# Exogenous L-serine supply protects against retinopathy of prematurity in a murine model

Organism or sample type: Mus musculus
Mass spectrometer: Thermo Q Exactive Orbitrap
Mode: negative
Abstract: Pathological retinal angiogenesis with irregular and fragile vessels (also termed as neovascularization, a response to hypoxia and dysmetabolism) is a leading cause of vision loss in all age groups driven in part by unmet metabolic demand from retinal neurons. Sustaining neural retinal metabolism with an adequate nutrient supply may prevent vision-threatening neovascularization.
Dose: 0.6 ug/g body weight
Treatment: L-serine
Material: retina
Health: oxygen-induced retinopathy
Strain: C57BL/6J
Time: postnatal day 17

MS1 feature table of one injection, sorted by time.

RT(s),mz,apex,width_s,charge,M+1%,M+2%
1000,500.7715,7.4e4,9,-,-,-
1000,317.8673,4.5e4,9,-,-,-
1000,268.8550,4.4e4,16,-,-,-
1000,271.8634,3.6e4,21,-,-,-
1000,358.8496,3.3e4,21,-,-,-
1000,294.9922,3.1e4,21,-,-,-
1000,274.8712,3.1e4,18,-,-,-
1000,472.8224,2.9e4,13,-,-,-
1000,139.0056,2.8e4,44,-,-,-
1000,420.8415,2.5e4,15,-,-,-
1000,92.0242,2.4e4,23,-,-,-
1000,82.9529,2.0e4,410,-,-,-
1000,338.8155,1.9e4,9,-,-,-
1000,426.9407,1.7e4,9,-,-,-
1000,516.7458,1.4e4,9,-,-,-
1000,121.0393,1.4e4,23,-,-,-
1000,474.8110,1.2e4,9,-,-,-
1000,196.9029,1.1e4,30,-,-,-
1000,287.8328,1.1e4,21,-,-,-
1000,372.9692,1.1e4,11,-,-,-
1001,192.0217,8.6e4,37,1,22,-
1001,265.1467,6.5e4,5,-,-,-
1001,80.9639,4.0e4,141,-,-,-
1001,522.7531,3.8e4,15,-,-,-
1001,318.8647,3.4e4,9,-,-,-
1001,318.8719,2.4e4,11,-,-,-
1001,396.8339,1.9e4,12,-,-,-
1001,212.0923,1.6e4,12,-,-,-
1001,299.8568,1.4e4,11,1,33,-
1001,294.8480,1.2e4,15,-,-,-
1001,84.7127,1.2e4,12,-,-,-
1001,740.6696,1.2e4,7,-,-,-
1001,190.9702,1.1e4,34,-,-,-
1002,173.0077,1.8e4,40,-,-,-
1004,282.8544,9.7e4,29,-,-,-
1004,238.9585,7.3e4,18,-,-,-
1004,238.8252,6.0e4,15,-,-,-
1004,298.1551,4.3e4,33,-,-,-
1004,290.8413,2.0e4,19,-,-,-
1004,544.7352,1.7e4,18,-,-,-
1004,175.0613,1.5e4,23,-,-,-
1004,68.0129,1.2e4,18,-,-,-
1005,165.0390,4.6e4,30,-,-,-
1005,196.8934,2.7e4,22,-,-,-
1005,137.9391,2.6e4,22,-,-,-
1005,98.9546,2.0e4,21,-,-,-
1005,274.9525,1.3e4,13,-,-,-
1005,146.9196,1.2e4,19,-,-,-
1007,327.1788,2.4e4,23,-,-,-
1007,236.9014,2.1e4,22,-,-,-
1007,88.9868,1.7e4,44,-,-,-
1007,195.9122,1.2e4,16,-,-,-
1007,191.0664,1.2e4,16,-,-,-
1008,135.9437,7.0e4,22,-,-,-
1008,209.0290,2.8e4,33,-,-,-
1008,380.8314,2.0e4,23,-,-,-
1008,378.8424,1.9e4,34,-,-,-
1008,456.8194,1.7e4,23,-,-,-
1008,294.8792,1.7e4,21,-,-,-
1008,176.9345,1.5e4,8,-,-,-
1008,338.8861,1.5e4,11,-,-,-
1008,471.1170,1.4e4,26,-,-,-
1008,176.9424,1.4e4,27,-,-,-
1008,348.9108,1.3e4,14,-,-,-
1008,270.9242,1.2e4,15,-,-,-
1008,298.0226,1.2e4,32,-,-,-
1009,252.9134,2.8e4,19,-,-,-
1009,314.8789,2.2e4,14,-,-,-
1009,235.9121,2.1e4,22,1,19,-
1009,175.9451,2.1e4,27,-,-,-
1009,177.9017,1.9e4,38,-,-,-
1009,253.9225,1.8e4,21,-,-,-
1009,236.9092,1.5e4,23,-,-,-
1011,330.9004,5.0e4,18,1,15,11
1011,273.8899,4.1e4,40,-,-,-
1011,485.1325,3.9e4,38,1,20,-
1011,499.1483,3.4e4,56,1,22,-
1011,254.9121,3.3e4,15,-,-,-
1011,513.1637,2.5e4,49,1,30,-
1011,402.8133,1.4e4,25,-,-,-
1011,313.8893,1.1e4,15,-,-,-
1012,312.8898,7.0e4,21,-,-,-
1012,336.8971,3.0e4,61,1,25,-
1017,80.9639,3.1e4,113,-,-,-
1019,147.0284,3.3e4,40,-,-,-
1020,94.9624,2.8e4,14,-,-,-
1023,172.9152,1.5e4,10,-,-,-
1027,317.8727,2.7e4,14,-,-,-
1030,94.9962,2.8e4,18,-,-,-
1031,208.9332,2.4e4,69,-,-,-
1031,183.9985,1.5e4,74,-,-,-
1033,146.0444,1.8e4,58,-,-,-
1034,137.0261,1.6e4,251,-,-,-
1035,172.9155,1.5e4,14,-,-,-
1041,94.9628,2.3e4,6,-,-,-
1044,172.9150,1.9e4,7,-,-,-
1048,94.9957,3.1e4,7,-,-,-
1048,172.9971,1.6e4,7,-,-,-
1052,94.9963,2.6e4,11,-,-,-
1052,172.9986,1.3e4,26,-,-,-
